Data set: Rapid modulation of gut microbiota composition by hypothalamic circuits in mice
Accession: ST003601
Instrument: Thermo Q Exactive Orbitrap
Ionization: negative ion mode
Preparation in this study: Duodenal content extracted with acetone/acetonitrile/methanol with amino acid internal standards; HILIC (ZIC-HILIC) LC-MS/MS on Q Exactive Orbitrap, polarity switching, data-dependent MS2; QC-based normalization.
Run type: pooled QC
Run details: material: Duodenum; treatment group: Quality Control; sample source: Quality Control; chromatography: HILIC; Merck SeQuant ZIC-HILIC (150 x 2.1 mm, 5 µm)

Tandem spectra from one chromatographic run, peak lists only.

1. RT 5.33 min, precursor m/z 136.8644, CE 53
'71.3286': 16
'79.8016': 19
'79.9574': 21
'136.8642': 100

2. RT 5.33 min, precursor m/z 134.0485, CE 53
'57.8215': 40
'67.1673': 38
'134.0492': 100

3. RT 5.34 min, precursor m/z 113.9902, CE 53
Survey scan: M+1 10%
'63.0867': 47
'65.0396': 60
'68.9958': 100
'69.9992': 81
'91.9910': 82

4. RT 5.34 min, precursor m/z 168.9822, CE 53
'66.9160': 15
'91.9926': 33
'96.9613': 100
'134.1161': 17

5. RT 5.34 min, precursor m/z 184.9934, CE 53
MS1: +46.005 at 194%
'58.0785': 24
'68.9958': 100
'73.8781': 24
'84.9310': 28
'91.9911': 49
'114.9911': 29

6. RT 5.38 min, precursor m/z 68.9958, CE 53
'51.4397': 90
'57.9686': 100
'62.6681': 100

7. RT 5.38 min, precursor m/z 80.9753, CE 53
'53.3986': 73
'53.9345': 70
'58.9952': 71
'63.8358': 100

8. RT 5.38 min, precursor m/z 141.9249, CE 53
'50.7032': 25
'53.9562': 33
'99.9269': 100
'109.9353': 59

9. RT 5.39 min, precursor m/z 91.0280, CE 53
'53.0872': 90
'64.1822': 100
'69.1574': 94
'81.0323': 92

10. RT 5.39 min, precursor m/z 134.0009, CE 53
'61.4074': 44
'91.9896': 100
'107.0376': 73
'128.1967': 52

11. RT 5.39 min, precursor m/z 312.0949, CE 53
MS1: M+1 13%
'50.0185': 83
'53.3172': 72
'66.2233': 97
'151.0658': 100

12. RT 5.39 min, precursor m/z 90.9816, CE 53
'50.0312': 71
'54.6696': 81
'67.1766': 90
'70.2040': 100

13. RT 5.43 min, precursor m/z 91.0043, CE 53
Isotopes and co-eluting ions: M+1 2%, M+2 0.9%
'59.5305': 88
'59.7687': 77
'59.9484': 82
'64.6383': 94
'70.2859': 89
'75.5459': 100
'77.2874': 96
'80.8836': 88
'82.3624': 90
'88.0766': 86

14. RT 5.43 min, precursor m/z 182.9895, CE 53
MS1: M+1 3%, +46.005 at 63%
'68.9958': 100
'112.9871': 25

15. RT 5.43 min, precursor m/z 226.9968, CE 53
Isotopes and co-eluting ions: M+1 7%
'64.8436': 76
'65.2314': 80
'79.6673': 70
'84.1363': 74
'103.0490': 82
'103.9441': 87
'168.2850': 100
'197.7256': 91

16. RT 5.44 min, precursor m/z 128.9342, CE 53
'84.9437': 100
'89.3344': 31
'91.9909': 41
'102.4041': 32

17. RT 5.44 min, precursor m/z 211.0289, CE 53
'62.4457': 49
'66.6033': 56
'80.9657': 100
'85.6072': 46
'107.9071': 56
'111.8037': 51
'129.4561': 60
'144.6629': 50
'183.2190': 51

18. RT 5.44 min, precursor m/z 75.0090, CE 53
'50.9480': 33
'55.4600': 35
'58.5277': 39
'63.4902': 35
'66.6789': 34
'75.0091': 100

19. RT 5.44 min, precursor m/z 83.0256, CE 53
'78.7153': 41
'83.0256': 100

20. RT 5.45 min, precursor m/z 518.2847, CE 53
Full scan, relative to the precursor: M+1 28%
'74.9174': 20
'81.9537': 94
'82.9616': 26
'91.9893': 61
'108.9779': 17
'118.8613': 16
'251.0957': 18
'301.7237': 18
'303.3596': 15
'452.8354': 19
'499.3935': 20
'518.2877': 100

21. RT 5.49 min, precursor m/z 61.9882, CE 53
'61.9884': 100

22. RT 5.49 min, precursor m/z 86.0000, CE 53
'65.5594': 7
'73.2318': 7
'74.8150': 8
'82.8775': 8
'84.1307': 10
'86.0002': 100

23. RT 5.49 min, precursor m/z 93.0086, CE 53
'60.2742': 28
'62.4362': 23
'64.5535': 24
'65.0146': 60
'65.9981': 27
'93.0101': 100

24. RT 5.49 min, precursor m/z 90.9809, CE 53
'57.7414': 87
'67.3685': 90
'88.2651': 100

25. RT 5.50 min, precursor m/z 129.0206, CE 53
'56.5935': 29
'57.6803': 27
'59.6182': 29
'82.3821': 34
'84.9437': 100
'86.4297': 29
'87.4224': 34
'91.9879': 35
'91.9927': 47
'94.3720': 34
'95.5911': 31

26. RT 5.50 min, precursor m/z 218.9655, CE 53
'50.3132': 68
'53.6973': 72
'56.1842': 73
'68.9959': 81
'75.1368': 75
'91.9919': 100

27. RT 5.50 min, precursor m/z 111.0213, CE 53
'51.2923': 74
'63.0543': 77
'66.7870': 88
'83.7255': 100
'89.2040': 89
'91.9917': 93
'101.9466': 86
'103.4550': 86

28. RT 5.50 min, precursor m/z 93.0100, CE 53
'50.9669': 28
'64.0068': 60
'65.0146': 100
'93.0103': 94

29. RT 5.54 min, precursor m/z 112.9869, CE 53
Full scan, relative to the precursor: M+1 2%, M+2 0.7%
'68.9959': 100
'91.9907': 1
'112.9870': 4

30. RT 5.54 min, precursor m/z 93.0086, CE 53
'65.0145': 58
'93.0105': 100
